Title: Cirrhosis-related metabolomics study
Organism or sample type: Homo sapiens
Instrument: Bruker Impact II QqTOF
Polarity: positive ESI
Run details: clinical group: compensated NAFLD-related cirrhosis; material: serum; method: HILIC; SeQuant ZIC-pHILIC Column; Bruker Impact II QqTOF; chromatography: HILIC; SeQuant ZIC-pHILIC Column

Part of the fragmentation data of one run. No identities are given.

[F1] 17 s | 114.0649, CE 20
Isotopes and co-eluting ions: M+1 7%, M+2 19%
- 114.0655 / 100
- 70.0654 / 55

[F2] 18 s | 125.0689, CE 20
- 125.0703 / 100

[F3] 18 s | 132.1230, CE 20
- 86.0964 / 100

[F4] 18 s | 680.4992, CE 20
- 663.4532 / 100
- 664.4613 / 40
- 607.3897 / 21
- 665.4614 / 13
- 608.3986 / 10

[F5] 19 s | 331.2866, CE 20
- 91.0545 / 100
- 149.0236 / 29

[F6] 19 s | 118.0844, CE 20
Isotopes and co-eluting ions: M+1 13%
- 72.0812 / 100

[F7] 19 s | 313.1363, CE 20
- 91.0542 / 100
- 311.1993 / 28

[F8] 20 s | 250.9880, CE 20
- 223.9763 / 100
- 241.9863 / 77
- 250.9880 / 40
- 196.9660 / 36

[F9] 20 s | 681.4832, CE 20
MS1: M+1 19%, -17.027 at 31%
- 663.4528 / 100
- 664.4565 / 47
- 607.3923 / 24
- 665.4578 / 14

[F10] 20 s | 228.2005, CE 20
- 95.0861 / 100
- 109.1007 / 83
- 81.0703 / 57

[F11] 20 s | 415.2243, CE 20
- 119.0857 / 100

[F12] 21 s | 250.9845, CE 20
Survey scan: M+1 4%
- 223.9754 / 100
- 241.9879 / 86
- 196.9655 / 65
- 250.9859 / 48

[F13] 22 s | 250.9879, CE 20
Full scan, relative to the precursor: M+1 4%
- 223.9763 / 100
- 241.9866 / 79
- 196.9659 / 68
- 250.9877 / 45

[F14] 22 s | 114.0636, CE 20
- 70.0649 / 100

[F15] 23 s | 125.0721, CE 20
- 125.0711 / 100

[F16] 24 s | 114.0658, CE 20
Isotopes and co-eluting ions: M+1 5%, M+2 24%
- 70.0653 / 100
- 114.0668 / 80

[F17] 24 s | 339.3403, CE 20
- 90.0549 / 100

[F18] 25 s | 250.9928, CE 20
- 223.9766 / 100
- 241.9872 / 82
- 196.9647 / 54

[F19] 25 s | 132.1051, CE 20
- 86.0964 / 100

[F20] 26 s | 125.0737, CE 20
- 125.0717 / 100

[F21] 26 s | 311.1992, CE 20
- 91.0537 / 100
- 311.2003 / 47
- 149.0231 / 41

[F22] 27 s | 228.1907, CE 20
- 95.0853 / 100
- 81.0700 / 91
- 109.1024 / 79

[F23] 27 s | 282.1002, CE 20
- 282.0997 / 100
- 73.0287 / 79

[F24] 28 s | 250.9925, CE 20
- 223.9758 / 100
- 241.9884 / 85
- 196.9654 / 59

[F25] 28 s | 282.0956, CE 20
- 73.0289 / 100

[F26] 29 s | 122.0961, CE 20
- 122.0965 / 100

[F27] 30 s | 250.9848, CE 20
- 223.9765 / 100
- 241.9865 / 99
- 250.9882 / 56
- 196.9663 / 56

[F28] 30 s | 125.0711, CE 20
- 125.0698 / 100
- 84.0439 / 72

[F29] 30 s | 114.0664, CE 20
- 114.0662 / 100
- 70.0655 / 87

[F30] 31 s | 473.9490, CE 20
- 473.9598 / 100

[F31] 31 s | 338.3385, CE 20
- 90.0562 / 100

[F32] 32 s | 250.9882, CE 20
- 223.9757 / 100
- 241.9861 / 85
- 196.9649 / 42
- 250.9857 / 41

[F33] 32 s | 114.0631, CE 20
- 70.0651 / 100
- 114.0658 / 70

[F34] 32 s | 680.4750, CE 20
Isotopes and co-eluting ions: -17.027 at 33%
- 663.4529 / 100
- 664.4599 / 36
- 607.3900 / 17
- 665.4540 / 11
- 608.3956 / 8

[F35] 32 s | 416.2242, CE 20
- 119.0854 / 100
- 135.0799 / 27

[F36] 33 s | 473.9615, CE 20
- 473.9539 / 100

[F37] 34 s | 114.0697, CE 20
- 114.0669 / 100
- 70.0653 / 71

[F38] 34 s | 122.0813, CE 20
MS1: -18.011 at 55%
- 122.0963 / 100

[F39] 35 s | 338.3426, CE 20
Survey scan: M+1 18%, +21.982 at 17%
- 338.3432 / 100
- 90.0551 / 79

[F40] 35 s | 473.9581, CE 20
- 473.9560 / 100

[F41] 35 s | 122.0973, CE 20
- 122.0963 / 100

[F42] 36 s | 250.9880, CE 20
- 223.9764 / 100
- 241.9867 / 83
- 196.9650 / 76
- 250.9867 / 65

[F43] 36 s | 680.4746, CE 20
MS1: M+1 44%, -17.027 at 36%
- 663.4525 / 100
- 664.4568 / 49
- 607.3953 / 21
- 665.4592 / 13

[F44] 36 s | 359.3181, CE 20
- 163.0762 / 100

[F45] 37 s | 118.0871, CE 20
- 72.0812 / 100

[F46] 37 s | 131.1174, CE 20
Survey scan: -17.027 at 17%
- 86.0967 / 100

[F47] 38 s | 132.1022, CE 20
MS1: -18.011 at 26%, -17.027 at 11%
- 86.0964 / 100

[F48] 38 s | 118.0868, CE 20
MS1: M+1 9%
- 72.0809 / 100

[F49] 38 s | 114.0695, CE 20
- 114.0669 / 100
- 70.0657 / 74

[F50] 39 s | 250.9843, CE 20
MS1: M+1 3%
- 241.9880 / 100
- 223.9766 / 87
- 250.9871 / 62
- 196.9671 / 55

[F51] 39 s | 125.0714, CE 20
- 125.0711 / 100
- 84.0438 / 48

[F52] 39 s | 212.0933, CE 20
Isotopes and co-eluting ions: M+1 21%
- 212.0948 / 100

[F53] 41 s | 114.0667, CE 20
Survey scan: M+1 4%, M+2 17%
- 70.0652 / 100
- 114.0676 / 62

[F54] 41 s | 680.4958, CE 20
- 663.4537 / 100
- 664.4620 / 48
- 607.3918 / 20
- 665.4612 / 14

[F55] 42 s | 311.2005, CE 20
- 91.0544 / 100
- 311.1996 / 30
- 149.0226 / 26

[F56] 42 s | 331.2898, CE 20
- 91.0543 / 100
- 149.0231 / 43

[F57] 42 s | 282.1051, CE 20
- 73.0286 / 100

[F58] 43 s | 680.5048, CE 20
- 663.4537 / 100
- 664.4554 / 53
- 607.3903 / 23
- 665.4677 / 14
- 608.3926 / 13

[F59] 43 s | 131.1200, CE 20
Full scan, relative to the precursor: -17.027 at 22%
- 86.0969 / 100
- 131.1176 / 23

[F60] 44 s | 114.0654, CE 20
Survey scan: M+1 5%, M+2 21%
- 70.0650 / 100
- 114.0673 / 70
